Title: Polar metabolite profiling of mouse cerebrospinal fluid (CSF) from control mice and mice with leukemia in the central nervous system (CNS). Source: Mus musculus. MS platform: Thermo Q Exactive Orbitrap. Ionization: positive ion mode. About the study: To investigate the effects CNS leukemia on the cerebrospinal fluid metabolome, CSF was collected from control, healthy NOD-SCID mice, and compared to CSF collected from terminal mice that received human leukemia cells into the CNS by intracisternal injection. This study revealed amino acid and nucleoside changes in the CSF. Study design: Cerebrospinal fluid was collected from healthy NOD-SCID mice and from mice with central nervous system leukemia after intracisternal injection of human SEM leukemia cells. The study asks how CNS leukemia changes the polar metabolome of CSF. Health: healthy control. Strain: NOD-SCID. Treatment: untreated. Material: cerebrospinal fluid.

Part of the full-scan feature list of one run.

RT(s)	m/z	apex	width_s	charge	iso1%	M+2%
530	287.044	5.0e5	8	-	-	-
530	89.071	4.1e5	16	-	-	-
532	135.095	2.3e6	11	-	-	-
532	393.049	1.7e6	8	-	-	-
532	164.091	1.6e6	17	-	-	-
532	442.058	1.5e6	11	-	-	-
532	386.145	1.4e6	29	-	-	-
532	113.034	1.3e6	11	-	-	-
532	355.170	1.1e6	6	-	-	-
532	177.043	1.0e6	13	-	-	-
532	347.058	9.4e5	30	-	-	-
532	87.079	9.4e5	13	-	-	-
532	396.113	7.4e5	36	-	-	-
532	307.065	7.4e5	13	-	-	-
532	145.985	6.7e5	16	-	-	-
532	552.059	6.7e5	8	-	-	-
532	403.097	6.6e5	33	-	-	-
532	293.086	6.5e5	25	-	-	-
532	117.076	5.3e5	13	-	-	-
534	132.086	2.0e6	9	-	-	-
534	343.163	1.7e6	11	-	-	-
534	263.145	1.5e6	8	-	-	-
534	132.094	1.5e6	8	-	-	-
534	205.081	1.4e6	21	-	-	-
534	72.055	1.2e6	13	-	-	-
534	132.061	1.2e6	6	-	-	-
534	131.082	9.3e5	17	-	-	-
534	156.084	9.1e5	25	-	-	-
534	87.055	8.9e5	11	-	-	-
534	143.034	6.0e5	21	-	-	-
534	424.144	3.4e5	11	-	-	-
535	132.058	1.1e6	13	-	-	-
535	182.044	9.6e5	24	-	-	-
535	255.058	7.6e5	13	-	-	-
535	124.039	7.3e5	78	-	-	-
535	422.128	6.9e5	43	-	-	-
535	294.109	6.5e5	11	-	-	-
535	140.034	5.8e5	40	-	-	-
535	182.033	4.8e5	8	-	-	-
535	283.121	4.7e5	22	-	-	-
535	405.101	4.7e5	25	-	-	-
535	237.079	4.5e5	9	-	-	-
537	154.097	1.3e6	24	-	-	-
537	387.091	8.9e5	24	-	-	-
537	292.113	6.3e5	35	-	-	-
537	392.287	5.0e5	29	-	-	-
537	121.076	5.0e5	62	-	-	-
537	356.097	4.8e5	44	-	-	-
537	291.082	4.3e5	14	-	-	-
538	230.095	6.7e5	24	-	-	-
538	372.092	5.7e5	38	-	-	-
538	210.076	5.5e5	41	-	-	-
538	193.082	5.0e5	11	-	-	-
538	359.107	4.9e5	13	-	-	-
538	213.048	4.3e5	8	-	-	-
540	430.108	1.1e6	10	-	-	-
540	538.057	1.1e6	22	-	-	-
540	209.092	1.0e6	32	-	-	-
540	223.100	7.7e5	22	-	-	-
540	221.085	7.4e5	35	-	-	-
540	156.085	5.9e5	24	-	-	-
540	237.107	5.8e5	13	-	-	-
540	233.065	5.6e5	19	-	-	-
540	97.028	3.5e5	17	-	-	-
541	261.057	2.2e6	11	-	-	-
541	322.112	2.2e6	82	-	-	-
541	235.092	1.7e6	40	-	-	-
541	308.097	1.6e6	40	-	-	-
541	264.071	1.6e6	36	-	-	-
541	203.052	1.5e6	13	-	-	-
541	118.050	1.4e6	16	-	-	-
541	365.118	1.3e6	21	-	-	-
541	251.123	1.2e6	22	-	-	-
541	189.037	1.2e6	10	-	-	-
541	319.063	9.9e5	13	-	-	-
541	139.086	9.5e5	48	-	-	-
541	363.069	9.5e5	10	-	-	-
541	186.087	9.0e5	13	-	-	-
541	440.139	8.6e5	16	-	-	-
541	345.055	8.3e5	14	-	-	-
541	357.118	7.7e5	10	-	-	-
541	371.133	7.5e5	13	-	-	-
541	373.073	7.4e5	11	-	-	-
541	226.091	6.7e5	13	-	-	-
541	376.087	6.0e5	17	-	-	-
541	458.149	6.0e5	17	-	-	-
541	366.102	5.7e5	16	-	-	-
541	438.123	5.7e5	11	-	-	-
541	420.112	5.4e5	14	-	-	-
541	355.071	5.3e5	10	-	-	-
541	119.045	5.2e5	10	-	-	-
541	340.123	4.6e5	8	-	-	-
541	432.112	4.6e5	16	-	-	-
541	211.071	4.2e5	16	-	-	-
541	279.118	3.9e5	17	-	-	-
541	234.060	3.7e5	22	-	-	-
543	377.085	2.4e6	10	-	-	-
543	372.130	2.3e6	14	-	-	-
543	350.107	1.7e6	35	-	-	-
543	362.107	1.6e6	17	-	-	-
543	304.102	1.6e6	41	-	-	-
543	265.085	1.4e6	10	-	-	-
543	229.129	1.2e6	11	-	-	-
543	309.128	1.2e6	21	-	-	-
543	378.102	1.2e6	36	-	-	-
543	223.092	1.0e6	10	-	-	-
543	403.084	9.4e5	13	-	-	-
543	286.053	8.4e5	13	-	-	-
543	275.075	8.0e5	29	-	-	-
543	345.091	7.9e5	10	-	-	-
543	410.128	7.7e5	44	-	-	-
543	377.118	6.2e5	44	-	-	-
543	282.081	6.2e5	14	-	-	-
543	323.107	5.2e5	16	-	-	-
543	83.049	4.4e5	35	-	-	-
543	379.134	3.6e5	13	-	-	-
543	140.070	3.2e5	11	-	-	-
545	259.092	1.8e6	11	-	-	-
545	200.055	1.4e6	17	-	-	-
545	419.080	1.1e6	13	-	-	-
545	391.100	1.0e6	16	-	-	-
545	127.039	9.8e5	38	-	-	-
545	375.090	8.2e5	17	-	-	-
545	315.069	7.2e5	13	-	-	-
545	390.102	7.1e5	14	-	-	-
545	259.128	6.6e5	10	-	-	-
545	368.117	6.4e5	11	-	-	-
545	329.097	6.3e5	14	-	-	-
545	267.118	5.9e5	36	-	-	-
545	304.149	5.8e5	10	-	-	-
545	433.095	5.2e5	17	-	-	-
545	316.063	5.1e5	11	-	-	-
545	241.081	5.0e5	14	-	-	-
545	452.139	4.9e5	14	-	-	-
545	459.073	4.7e5	11	-	-	-
545	119.081	4.6e5	14	-	-	-
545	388.086	4.5e5	13	-	-	-
545	333.128	4.2e5	16	-	-	-
545	84.064	3.6e5	38	-	-	-
545	344.058	2.8e5	8	-	-	-
546	255.097	1.6e6	24	1	25	-
546	177.087	1.3e6	21	-	-	-
546	330.081	1.3e6	22	-	-	-
546	247.128	1.1e6	11	-	-	-
546	107.060	1.1e6	76	-	-	-
546	116.070	8.5e5	32	-	-	-
546	184.108	6.0e5	6	-	-	-
546	165.050	5.4e5	10	-	-	-
546	109.076	5.3e5	54	-	-	-
546	233.113	5.2e5	27	-	-	-
548	189.123	2.3e6	16	-	-	-
548	229.118	1.4e6	41	-	-	-
548	367.149	8.9e5	17	-	-	-
548	110.060	7.4e5	46	-	-	-
548	145.170	6.1e5	80	-	-	-
548	258.097	2.9e5	24	-	-	-
549	257.065	1.1e6	13	-	-	-
549	329.133	8.0e5	11	-	-	-
549	266.065	7.5e5	10	-	-	-
549	270.096	6.5e5	48	-	-	-
549	430.144	6.2e5	8	-	-	-
549	233.092	5.5e5	33	-	-	-
549	81.033	4.7e5	27	-	-	-
551	130.010	1.9e6	14	-	-	-
551	130.042	1.7e6	14	-	-	-
551	284.076	1.6e6	14	-	-	-
551	128.070	1.3e6	43	-	-	-
551	146.092	8.6e5	14	-	-	-
551	252.086	7.2e5	17	-	-	-
551	130.040	7.1e5	16	-	-	-
553	251.102	9.4e5	22	-	-	-
553	147.065	9.1e5	10	-	-	-
553	131.118	3.4e5	19	-	-	-
553	119.089	3.4e5	84	-	-	-
554	147.068	2.4e6	16	-	-	-
554	147.125	2.2e6	10	-	-	-
554	147.029	1.7e6	21	-	-	-
554	147.059	9.1e5	13	-	-	-
554	130.036	6.7e5	11	-	-	-
554	130.066	6.5e5	11	-	-	-
554	147.096	6.5e5	14	-	-	-
554	161.128	6.0e5	16	-	-	-
554	130.062	5.5e5	17	-	-	-
554	358.163	4.7e5	13	-	-	-
554	97.028	3.7e5	29	-	-	-
554	98.060	3.2e5	25	-	-	-
554	208.108	3.2e5	29	-	-	-
554	262.103	3.2e5	21	-	-	-
554	212.089	3.1e5	11	-	-	-
554	112.076	3.0e5	17	-	-	-
556	215.102	1.9e6	70	-	-	-
556	377.070	1.6e6	38	-	-	-
556	345.078	1.4e6	22	-	-	-
556	230.113	1.2e6	14	-	-	-
556	225.123	9.2e5	14	-	-	-
556	80.049	7.8e5	27	-	-	-
556	112.095	4.5e5	301	-	-	-
556	85.052	3.6e5	16	-	-	-
556	91.697	2.9e5	13	-	-	-
557	147.123	2.5e6	13	-	-	-
557	130.089	2.0e6	17	-	-	-
557	190.118	1.7e6	16	-	-	-
557	147.086	1.4e6	16	-	-	-
557	130.011	1.4e6	14	-	-	-
557	130.058	1.1e6	21	-	-	-
557	147.088	8.3e5	16	-	-	-
557	151.049	6.2e5	30	-	-	-
557	267.090	5.2e5	11	-	-	-
557	82.065	3.4e5	13	-	-	-
557	72.044	2.4e5	29	-	-	-
559	170.044	9.2e5	35	-	-	-
559	219.061	9.0e5	11	-	-	-
559	147.055	4.7e5	14	-	-	-
559	450.182	4.3e5	11	-	-	-
559	187.107	4.2e5	40	-	-	-
560	167.048	5.8e5	13	-	-	-
560	147.056	4.2e5	14	-	-	-
562	130.090	1.2e6	19	-	-	-
562	201.050	6.8e5	14	-	-	-
562	147.091	5.1e5	13	-	-	-
562	190.097	2.8e5	30	-	-	-
564	133.060	1.1e6	10	-	-	-
564	304.113	1.1e6	17	-	-	-
564	157.061	5.0e5	49	-	-	-
564	127.086	4.2e5	129	-	-	-
564	342.139	3.6e5	13	-	-	-
565	191.081	7.9e5	105	-	-	-
565	135.055	6.1e5	64	-	-	-
565	442.097	4.3e5	14	-	-	-
565	298.091	3.8e5	11	-	-	-
565	251.123	3.0e5	18	-	-	-
567	363.091	2.5e6	21	1	15	-
567	189.087	8.7e5	33	-	-	-
567	108.044	7.3e5	64	-	-	-
567	189.066	5.1e5	62	-	-	-
567	140.126	4.3e5	464	-	-	-
567	140.070	4.1e5	45	-	-	-
567	177.039	3.7e5	6	-	-	-
567	337.134	3.1e5	11	-	-	-
567	208.060	3.1e5	48	-	-	-
567	315.118	3.0e5	24	-	-	-
567	238.071	2.7e5	29	-	-	-
567	257.112	2.0e5	13	-	-	-
568	96.044	1.2e6	18	-	-	-
568	127.039	1.1e6	24	-	-	-
568	342.102	9.2e5	24	-	-	-
568	319.149	8.9e5	13	-	-	-
568	145.049	7.4e5	18	-	-	-
568	219.133	6.8e5	13	-	-	-
568	291.081	5.1e5	22	-	-	-
568	444.112	4.5e5	19	-	-	-
568	162.082	3.8e5	13	-	-	-
568	248.123	3.6e5	21	-	-	-
568	124.063	3.1e5	30	-	-	-
568	199.071	2.6e5	10	-	-	-
570	408.149	3.8e5	19	-	-	-
570	116.034	2.6e5	22	-	-	-
572	115.039	5.8e5	19	-	-	-
572	223.092	4.3e5	16	-	-	-
572	158.173	3.8e5	30	-	-	-
572	161.071	3.2e5	19	-	-	-
572	431.383	2.0e5	11	-	-	-
573	370.145	7.2e5	10	-	-	-
573	285.069	5.7e5	14	-	-	-
573	329.097	4.0e5	75	-	-	-
575	245.076	2.1e6	16	-	-	-
575	215.066	6.9e5	25	-	-	-
575	247.044	5.2e5	16	-	-	-
575	145.061	4.6e5	21	-	-	-
575	210.087	3.6e5	22	-	-	-
576	393.102	1.4e6	40	-	-	-
576	265.102	1.0e6	32	-	-	-
576	267.097	1.0e6	19	-	-	-
576	236.123	9.3e5	14	-	-	-
576	257.065	5.6e5	19	-	-	-
576	426.160	5.4e5	19	-	-	-
576	205.118	4.3e5	19	-	-	-
576	120.044	3.8e5	13	-	-	-
576	348.075	3.7e5	43	-	-	-
576	331.065	3.7e5	21	-	-	-
576	160.108	3.6e5	35	-	-	-
576	369.053	3.4e5	38	-	-	-
576	414.123	3.1e5	45	-	-	-
576	370.076	3.0e5	18	-	-	-
576	148.086	2.9e5	53	-	-	-
576	432.112	2.7e5	27	-	-	-
576	294.100	2.5e5	10	-	-	-
576	122.060	2.3e5	18	-	-	-
576	361.075	2.1e5	13	-	-	-
578	280.102	1.3e6	46	-	-	-
578	399.143	1.3e6	18	-	-	-
578	229.081	8.7e5	18	-	-	-
578	438.123	6.4e5	24	-	-	-
578	338.144	4.5e5	11	-	-	-
578	327.070	4.5e5	22	-	-	-
578	274.103	4.1e5	41	-	-	-
578	303.081	4.1e5	19	-	-	-
578	398.128	3.9e5	33	-	-	-
578	312.071	3.5e5	8	-	-	-
578	211.071	2.7e5	35	-	-	-
578	169.061	2.5e5	10	-	-	-
578	486.144	2.3e5	11	-	-	-
580	298.112	2.1e6	21	-	-	-
580	208.081	8.6e5	38	-	-	-
580	316.102	8.0e5	22	-	-	-
580	144.138	7.2e5	480	-	-	-
580	403.084	6.2e5	29	-	-	-
580	266.123	5.4e5	13	-	-	-
580	398.165	3.6e5	21	-	-	-
580	231.061	3.1e5	6	-	-	-
580	311.086	2.3e5	16	-	-	-
581	76.039	2.0e6	14	-	-	-
581	110.057	1.4e6	13	-	-	-
581	88.039	7.6e5	14	-	-	-
581	433.094	5.7e5	32	-	-	-
581	294.117	5.6e5	27	-	-	-
581	237.107	5.4e5	29	-	-	-
581	346.112	4.9e5	19	-	-	-
581	300.070	3.6e5	30	-	-	-
581	289.102	3.6e5	80	-	-	-
581	254.065	2.7e5	37	-	-	-
583	263.123	2.2e6	6	-	-	-
583	290.097	2.1e6	11	-	-	-
583	219.097	1.9e6	16	-	-	-
583	192.086	1.9e6	32	-	-	-
583	292.102	1.4e6	46	-	-	-
583	256.081	1.2e6	46	-	-	-
583	150.076	1.1e6	16	-	-	-
583	264.107	1.0e6	35	-	-	-
583	291.118	9.3e5	11	-	-	-
583	332.097	8.8e5	29	-	-	-
583	273.107	7.6e5	16	-	-	-
583	261.107	6.4e5	21	-	-	-
583	370.133	5.8e5	37	-	-	-
583	324.128	5.7e5	16	-	-	-
583	306.117	5.6e5	18	-	-	-
583	344.097	5.1e5	80	-	-	-
583	316.064	4.9e5	35	-	-	-
583	209.044	4.7e5	13	-	-	-
583	224.083	4.6e5	463	-	-	-
583	267.118	4.1e5	33	-	-	-
583	252.072	3.9e5	10	-	-	-
583	157.097	3.6e5	10	-	-	-
583	428.139	3.6e5	27	-	-	-
583	303.118	3.5e5	59	-	-	-
583	379.134	3.2e5	10	-	-	-
583	213.123	2.8e5	40	-	-	-
583	283.091	2.7e5	11	-	-	-
583	246.108	2.5e5	27	-	-	-
584	275.087	1.7e6	103	-	-	-
584	118.061	1.5e6	13	-	-	-
584	377.118	1.3e6	19	-	-	-
584	359.107	6.3e5	29	-	-	-
584	418.097	5.7e5	32	-	-	-
584	340.086	5.1e5	27	-	-	-
584	216.063	4.8e5	10	-	-	-
584	376.123	4.4e5	24	-	-	-
584	307.113	3.9e5	73	-	-	-
584	286.091	3.5e5	41	-	-	-
584	258.079	2.8e5	25	-	-	-
584	199.071	2.7e5	19	-	-	-
584	400.086	2.6e5	32	-	-	-
584	176.082	2.4e5	38	-	-	-
584	323.107	2.4e5	8	-	-	-
584	119.081	2.4e5	32	-	-	-
584	339.102	2.3e5	16	-	-	-
586	407.081	9.1e5	22	-	-	-
586	375.091	9.0e5	33	-	-	-
586	452.139	6.7e5	19	-	-	-
586	112.112	5.6e5	170	-	-	-
586	400.144	4.4e5	41	-	-	-
586	429.063	4.2e5	22	-	-	-
586	131.034	2.8e5	25	-	-	-
586	339.070	2.6e5	29	-	-	-
586	339.139	2.5e5	18	-	-	-
586	180.065	2.3e5	24	-	-	-
588	247.139	1.6e6	14	-	-	-
588	234.097	1.1e6	38	-	-	-
588	242.076	8.6e5	13	-	-	-
588	405.100	4.6e5	32	-	-	-
588	357.081	3.4e5	25	-	-	-
589	252.107	1.8e6	37	-	-	-
589	275.039	1.6e6	13	-	-	-
589	364.123	1.6e6	33	-	-	-
589	164.091	7.6e5	14	-	-	-
589	425.044	4.4e5	14	-	-	-
589	276.107	4.3e5	29	-	-	-
589	432.030	3.7e5	57	-	-	-
589	257.147	3.6e5	10	-	-	-
591	320.097	1.5e6	27	-	-	-
591	116.070	8.2e5	21	-	-	-
591	200.103	6.1e5	19	-	-	-
591	115.086	5.0e5	14	-	-	-
591	177.100	3.7e5	13	-	-	-
591	361.123	3.0e5	33	-	-	-
592	107.065	4.4e5	11	-	-	-
592	198.084	3.6e5	10	-	-	-
592	177.090	2.9e5	6	-	-	-
594	113.071	2.2e6	21	-	-	-
594	249.144	1.1e6	16	-	-	-
